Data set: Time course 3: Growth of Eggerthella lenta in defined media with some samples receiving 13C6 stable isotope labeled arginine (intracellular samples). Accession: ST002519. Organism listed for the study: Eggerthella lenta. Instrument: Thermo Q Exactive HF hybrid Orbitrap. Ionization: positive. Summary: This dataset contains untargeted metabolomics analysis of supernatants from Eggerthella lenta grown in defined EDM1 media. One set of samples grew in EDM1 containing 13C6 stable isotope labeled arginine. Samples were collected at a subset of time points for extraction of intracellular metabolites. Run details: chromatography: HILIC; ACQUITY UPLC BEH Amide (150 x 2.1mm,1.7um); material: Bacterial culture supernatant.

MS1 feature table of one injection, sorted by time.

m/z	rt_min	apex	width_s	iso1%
183.0008	3.52	4.6e4	14	-
197.1683	3.54	9.6e4	18	-
206.1543	3.54	6.4e4	9	-
200.0743	3.54	4.7e4	11	-
214.0670	3.55	2.0e5	5	-
214.0604	3.57	8.6e4	8	-
80.0496	3.57	4.6e4	22	-
140.9667	3.57	4.5e4	4	-
210.1851	3.57	4.4e4	6	-
184.9895	3.58	9.5e4	15	-
214.0533	3.58	7.6e4	10	-
177.9801	3.58	4.6e4	26	-
150.0552	3.59	3.0e5	6	10
226.2169	3.59	2.3e5	335	-
152.1072	3.61	2.6e5	8	15
183.9852	3.61	1.1e5	9	-
183.0297	3.61	5.7e4	7	-
140.9667	3.61	5.4e4	7	-
145.1054	3.61	5.2e4	63	-
215.1088	3.61	4.5e4	4	-
214.1495	3.61	2.3e5	4	-
196.2220	3.61	6.3e4	12	-
77.0390	3.62	6.0e5	9	8
214.0706	3.62	3.4e5	7	-
214.0340	3.62	2.9e5	3	-
196.1616	3.62	2.5e5	12	-
196.1796	3.62	2.5e5	47	-
141.9652	3.62	1.8e5	13	-
141.9531	3.62	1.8e5	19	-
215.1051	3.62	1.1e5	17	-
212.1030	3.62	1.0e5	9	-
198.1959	3.62	9.2e4	15	-
182.9978	3.62	7.5e4	21	-
141.9278	3.62	6.4e4	14	-
87.0042	3.62	6.2e4	13	-
98.5122	3.63	8.0e5	10	-
123.9645	3.63	1.9e5	78	-
214.9724	3.63	1.4e5	3	-
213.2126	3.63	1.4e5	3	-
196.1836	3.63	1.1e5	12	-
187.9848	3.63	6.3e4	6	-
244.8669	3.63	5.0e4	23	-
214.0637	3.64	1.6e5	2	-
156.1385	3.64	1.2e5	18	-
214.1341	3.64	5.5e4	8	-
208.1699	3.64	5.3e4	22	-
142.0864	3.65	7.0e5	225	-
214.1470	3.65	2.8e5	23	-
253.1917	3.65	1.5e5	7	-
196.2198	3.65	7.6e4	55	-
96.0445	3.65	6.6e4	13	-
94.0653	3.65	5.6e4	7	-
99.0138	3.68	5.6e4	7	-
210.1849	3.68	5.2e4	5	-
197.1679	3.69	1.1e5	16	-
112.1122	3.69	9.0e4	39	-
277.8604	3.69	5.3e4	9	-
437.7966	3.69	4.6e4	5	-
214.1090	3.70	3.0e5	10	-
196.1873	3.70	6.8e4	43	-
230.2477	3.70	5.3e4	20	-
176.1438	3.70	5.0e4	46	-
121.0650	3.70	4.3e4	10	-
77.0390	3.71	6.3e5	12	-
214.0672	3.71	1.6e5	10	-
178.1230	3.71	5.3e4	10	-
206.0669	3.71	4.6e4	29	-
394.3528	3.72	4.4e4	6	-
213.9805	3.75	7.8e4	10	-
182.9991	3.75	7.1e4	7	-
260.1512	3.75	5.4e4	14	-
231.1030	3.75	5.2e4	7	-
187.9814	3.75	4.7e4	6	-
320.8843	3.75	4.4e4	19	-
246.2428	3.75	4.3e4	13	-
214.1269	3.76	8.0e4	23	-
214.0500	3.76	5.9e4	10	-
145.0973	3.76	4.9e4	25	-
258.8860	3.77	4.9e4	46	-
227.2196	3.77	4.8e4	6	-
175.1079	3.78	2.2e5	7	-
72.0811	3.79	5.8e5	5	-
270.0541	3.79	9.1e4	7	-
218.0912	3.79	5.5e4	25	-
99.0138	3.79	5.4e4	4	-
147.0952	3.79	5.1e4	10	-
214.1391	3.79	5.0e4	6	-
182.9691	3.82	4.7e4	12	-
214.1122	3.83	2.3e5	9	-
196.1560	3.83	9.7e4	7	-
275.0325	3.83	6.8e4	8	-
196.1174	3.83	6.1e4	11	-
119.1261	3.83	5.5e4	8	-
99.9692	3.83	5.2e4	8	-
72.0809	3.84	7.5e5	11	-
215.1041	3.84	1.1e5	14	-
198.1956	3.84	9.2e4	20	-
214.1156	3.85	1.4e5	9	-
209.9459	3.85	5.0e4	49	-
144.1021	3.86	5.7e5	256	-
198.1769	3.86	3.1e5	10	-
96.9611	3.86	1.2e5	40	-
208.1699	3.86	5.9e4	44	-
193.1056	3.86	5.4e4	23	-
182.9777	3.87	1.8e5	7	-
460.2698	3.87	6.7e4	19	-
99.0137	3.87	6.7e4	7	-
201.9763	3.87	5.5e4	57	-
243.2076	3.87	5.1e4	6	-
213.9753	3.88	5.7e4	40	-
120.0656	3.89	1.1e5	5	-
338.3420	3.90	6.9e4	58	-
198.1768	3.91	2.4e5	3	-
188.1287	3.91	7.5e4	13	-
371.3160	3.91	5.3e4	6	-
123.0918	3.91	4.9e4	6	-
432.2383	3.91	4.4e4	47	-
228.1968	3.92	1.6e5	190	-
196.1199	3.92	7.7e4	27	-
394.3527	3.92	4.5e4	19	-
400.8222	3.92	4.5e4	6	-
88.1122	3.93	4.5e5	15	8
214.0488	3.93	6.3e4	11	-
233.1220	3.93	5.6e4	81	-
196.1902	3.93	4.3e4	6	-
141.9527	3.95	1.7e5	16	-
214.0632	3.95	1.3e5	5	-
281.9734	3.95	1.0e5	9	-
196.1559	3.95	1.0e5	6	-
304.2848	3.95	5.2e4	17	-
214.1246	3.95	9.1e4	9	-
100.0779	3.95	4.4e4	9	-
154.0864	3.96	9.7e4	12	-
78.0422	3.96	5.1e4	17	-
215.1051	3.97	1.1e5	12	-
118.0675	3.97	5.8e4	6	-
158.0352	3.97	4.4e4	6	-
214.9775	3.99	1.2e5	9	-
143.0897	4.00	7.1e4	25	-
202.1434	4.00	4.8e4	17	-
77.0390	4.01	5.8e5	8	-
214.0304	4.01	2.9e5	9	-
214.0417	4.01	5.0e4	10	-
99.0137	4.02	6.3e4	8	-
246.2428	4.02	5.1e4	9	-
197.1680	4.03	1.1e5	37	-
217.0981	4.03	6.1e4	30	-
144.9755	4.03	6.0e4	9	-
140.9665	4.03	5.0e4	7	-
438.3793	4.03	4.6e4	31	-
258.8860	4.03	4.3e4	4	-
214.1496	4.04	2.3e5	5	-
214.1191	4.06	1.3e5	19	-
214.0614	4.06	9.7e4	12	-
182.9729	4.07	7.4e4	7	-
74.0992	4.07	7.3e4	3	-
196.2220	4.08	6.4e4	8	-
331.9159	4.09	8.1e4	21	-
196.1523	4.09	6.3e4	11	-
179.0643	4.11	5.0e4	45	-
166.0978	4.12	1.4e5	79	-
196.1880	4.12	5.8e4	7	-
494.8124	4.12	4.7e4	50	-
214.2112	4.12	4.3e4	6	-
77.0390	4.13	6.1e5	6	-
214.1455	4.13	3.0e5	6	-
159.1211	4.13	2.2e5	170	-
215.1048	4.13	1.1e5	7	-
196.2191	4.13	8.4e4	6	-
140.9667	4.13	5.4e4	8	-
213.9740	4.13	4.6e4	6	-
214.1156	4.15	1.3e5	12	-
215.1048	4.18	1.1e5	5	-
214.9770	4.18	6.8e4	3	-
117.0660	4.19	1.1e5	8	-
346.9264	4.19	8.3e4	4	-
121.0398	4.19	7.2e4	34	-
99.9692	4.19	4.8e4	7	-
99.0133	4.19	4.6e4	6	-
98.5121	4.20	7.8e5	9	-
72.0809	4.20	7.2e5	19	-
60.0446	4.20	4.8e5	7	-
239.1757	4.20	4.4e5	8	17
242.0227	4.20	4.0e5	5	-
198.1769	4.20	2.7e5	14	-
104.0707	4.20	1.0e5	8	-
129.0660	4.20	8.2e4	5	-
78.0422	4.20	5.0e4	3	-
196.1177	4.21	6.1e4	6	-
214.0296	4.23	2.4e5	11	-
196.1836	4.23	1.1e5	20	-
184.9895	4.23	9.9e4	20	-
141.9891	4.23	7.0e4	10	-
140.9665	4.23	4.9e4	3	-
215.1043	4.24	1.1e5	5	-
216.9060	4.24	1.1e5	7	-
218.9036	4.24	1.0e5	8	-
198.1961	4.24	9.9e4	30	-
231.1302	4.24	6.1e4	6	-
110.5219	4.24	5.2e4	9	-
77.0390	4.25	5.9e5	5	-
192.1020	4.25	2.6e5	120	13
182.9776	4.25	1.9e5	11	-
196.1560	4.25	9.8e4	15	-
144.9889	4.25	7.5e4	7	-
277.8604	4.25	5.2e4	6	-
112.0758	4.25	4.7e4	24	-
176.9599	4.25	4.5e4	48	-
394.3526	4.25	4.5e4	9	-
196.1805	4.26	2.4e5	69	-
99.0137	4.26	6.0e4	14	-
97.9649	4.26	5.1e4	6	-
72.9372	4.27	7.1e5	25	-
98.9614	4.27	2.5e5	43	-
130.9666	4.27	1.3e5	47	-
195.1234	4.27	1.0e5	31	-
343.2121	4.27	4.7e4	64	-
130.0864	4.29	3.2e5	10	-
69.0449	4.30	1.1e5	7	-
183.0300	4.30	6.6e4	3	-
182.9684	4.30	5.8e4	10	-
182.1538	4.30	4.6e4	38	-
214.0329	4.31	3.0e5	32	-
215.1052	4.31	1.1e5	4	-
197.1682	4.31	8.1e4	5	-
182.9393	4.31	5.9e4	14	-
140.9667	4.31	5.5e4	7	-
99.9692	4.31	5.5e4	6	-
300.2022	4.31	4.9e4	40	-
73.0843	4.31	4.6e4	3	-
213.9743	4.31	4.4e4	13	-
331.2054	4.32	1.7e5	17	-
144.9884	4.32	8.1e4	6	-
217.0980	4.32	6.1e4	7	-
245.1143	4.32	5.1e4	11	-
151.0966	4.32	4.9e4	63	-
211.1996	4.32	4.6e4	5	-
152.0475	4.32	4.6e4	60	-
214.0353	4.33	2.1e5	11	-
214.1158	4.33	1.7e5	4	-
96.9610	4.33	1.6e5	12	-
239.1494	4.33	8.1e4	37	-
192.0480	4.33	6.6e4	5	-
198.1743	4.33	5.3e4	5	-
97.9653	4.33	4.5e4	5	-
109.0225	4.33	4.4e4	11	-
214.0475	4.34	7.5e4	6	-
214.1306	4.34	7.4e4	11	-
61.0399	4.37	4.0e5	26	-
258.8861	4.37	5.7e4	17	-
103.9557	4.38	7.6e5	69	-
237.2325	4.38	1.0e5	12	-
419.3160	4.38	8.0e4	103	-
196.2207	4.38	7.1e4	13	-
115.9795	4.38	6.7e4	18	-
117.1104	4.38	4.6e4	2	-
197.1685	4.39	7.1e4	4	-
245.0747	4.39	4.7e4	4	-
99.9684	4.39	4.4e4	10	-
202.1436	4.40	5.3e4	10	-
232.1133	4.40	4.8e4	5	-
140.9667	4.41	6.2e4	6	-
60.0576	4.42	6.8e4	10	-
214.1124	4.43	3.1e5	8	-
214.0332	4.43	3.0e5	5	11
73.0762	4.43	2.3e5	21	-
196.1521	4.43	1.0e5	12	-
141.9275	4.43	8.6e4	15	-
182.9697	4.43	8.4e4	4	-
196.1208	4.43	7.9e4	4	-
214.1227	4.43	7.5e4	9	-
182.9415	4.43	7.1e4	11	-
183.0038	4.43	6.7e4	15	-
434.8217	4.43	6.2e4	19	-
194.1181	4.43	5.5e4	42	-
176.1439	4.43	4.4e4	21	-
141.9525	4.43	2.7e5	12	-
327.9188	4.43	1.2e5	41	-
201.9763	4.43	7.0e4	11	-
445.8195	4.43	5.7e4	4	-
78.0423	4.43	5.2e4	16	-
214.0638	4.44	1.2e5	9	-
214.1192	4.44	1.1e5	13	-
197.1680	4.44	1.0e5	6	-
196.1837	4.44	9.5e4	4	-
198.1769	4.45	2.6e5	6	-
198.1961	4.45	8.3e4	7	-
144.9887	4.45	6.6e4	5	-
60.0575	4.45	6.3e4	2	-
88.1122	4.46	3.8e5	14	-
183.9843	4.46	1.1e5	5	-
215.1052	4.46	1.0e5	8	-
141.9909	4.46	7.6e4	9	-
183.0323	4.46	5.8e4	5	-
210.1849	4.46	4.8e4	10	-
72.0809	4.48	7.5e5	8	-
158.9490	4.48	1.6e5	49	-
240.9911	4.48	1.2e5	20	-
304.8920	4.48	9.8e4	45	-
209.9460	4.48	7.1e4	73	-
199.9639	4.48	5.0e4	18	-
214.2108	4.48	4.6e4	5	-
120.0558	4.48	4.4e4	6	-
100.9321	4.49	3.3e5	58	-
264.8734	4.49	2.1e5	52	-
98.9693	4.49	1.7e5	52	-
345.8947	4.49	1.6e5	22	-
332.9116	4.49	1.0e5	11	-
184.9895	4.49	9.6e4	39	-
366.7983	4.49	6.9e4	49	-
431.8243	4.49	6.7e4	11	-
260.1512	4.49	6.5e4	111	-
404.8166	4.49	5.6e4	32	-
276.8972	4.50	6.0e4	70	-
214.2047	4.50	6.0e4	34	-
309.8953	4.50	4.7e4	21	-
258.8860	4.50	4.5e4	16	-
200.0745	4.51	4.7e4	39	-
213.9738	4.51	4.6e4	8	-
99.9692	4.52	5.3e4	10	-
214.0498	4.52	5.2e4	7	-
60.0576	4.53	6.2e4	7	-
111.0554	4.54	3.1e5	50	-
182.9759	4.54	2.6e5	14	-
214.1511	4.54	1.8e5	3	-
158.9726	4.54	1.7e5	52	-
214.1160	4.54	1.6e5	2	-
141.9688	4.54	1.2e5	7	-
435.8203	4.54	6.8e4	4	-
75.0936	4.54	6.1e4	23	-
248.8628	4.54	5.1e4	6	-
313.9291	4.54	4.8e4	27	-
125.0712	4.55	3.3e5	58	-
154.9904	4.55	3.2e5	42	-
286.8921	4.55	2.9e5	47	-
364.7980	4.55	1.4e5	26	-
182.9722	4.55	1.0e5	12	-
230.2478	4.55	6.9e4	33	-
181.1701	4.55	6.6e4	49	-
97.9651	4.55	6.2e4	10	-
137.9986	4.55	5.7e4	18	-
445.8194	4.55	5.7e4	12	-
316.7975	4.55	5.3e4	14	-
99.9692	4.57	5.8e4	8	-
277.8605	4.57	5.5e4	3	-
72.9372	4.58	8.3e5	45	-
141.9524	4.58	2.9e5	10	-
96.9610	4.58	1.5e5	35	-
214.0555	4.58	9.6e4	8	-
244.8671	4.58	8.1e4	40	-
99.0138	4.58	7.2e4	7	-
232.1137	4.58	4.3e4	5	-
285.8939	4.59	5.6e5	51	-
214.1473	4.59	3.2e5	32	-
198.1769	4.59	2.7e5	12	-
137.0003	4.59	1.9e5	30	-
392.7927	4.59	1.6e5	49	-
141.9893	4.59	9.1e4	8	-
213.2075	4.59	9.0e4	20	-
183.0299	4.59	7.8e4	15	-
196.2196	4.59	7.8e4	7	-
155.9745	4.59	7.0e4	39	-
144.9883	4.59	5.8e4	11	-
182.9773	4.60	2.4e5	17	-
359.8190	4.60	2.3e5	44	-
165.1026	4.60	5.1e4	4	-
214.1191	4.60	1.1e5	16	-
217.0981	4.60	6.5e4	20	-
213.9752	4.60	5.1e4	2	-
112.9669	4.60	4.8e4	28	-
130.1592	4.61	4.5e5	29	10
182.9929	4.61	2.6e5	16	-
197.1681	4.61	9.5e4	12	-
188.1287	4.61	8.4e4	7	-
197.0014	4.61	6.9e4	48	-
167.0897	4.61	5.8e4	14	-
317.1897	4.61	5.0e4	9	-
192.1599	4.62	3.1e5	6	-
303.9044	4.62	1.1e5	47	-
209.0923	4.63	1.8e5	7	-
215.1045	4.63	1.1e5	10	-
182.9979	4.63	1.0e5	31	-
198.1961	4.63	9.4e4	19	-
140.9668	4.63	8.4e4	6	-
109.0225	4.63	6.0e4	10	-
122.0966	4.64	8.4e5	6	8
196.1524	4.65	7.0e4	16	-
198.1947	4.65	6.4e4	11	-
110.0202	4.66	5.1e5	34	-
143.9629	4.66	1.4e5	61	-
215.1054	4.66	1.0e5	5	-
214.1306	4.66	9.9e4	10	-
306.9022	4.66	8.3e4	24	-
99.0138	4.67	8.5e4	5	-
183.0010	4.67	6.4e4	17	-
198.1598	4.67	4.8e4	6	-
214.1420	4.68	1.1e5	5	-
274.2743	4.69	2.2e5	35	-
197.1684	4.69	9.7e4	6	-
651.6809	4.69	4.5e4	12	-
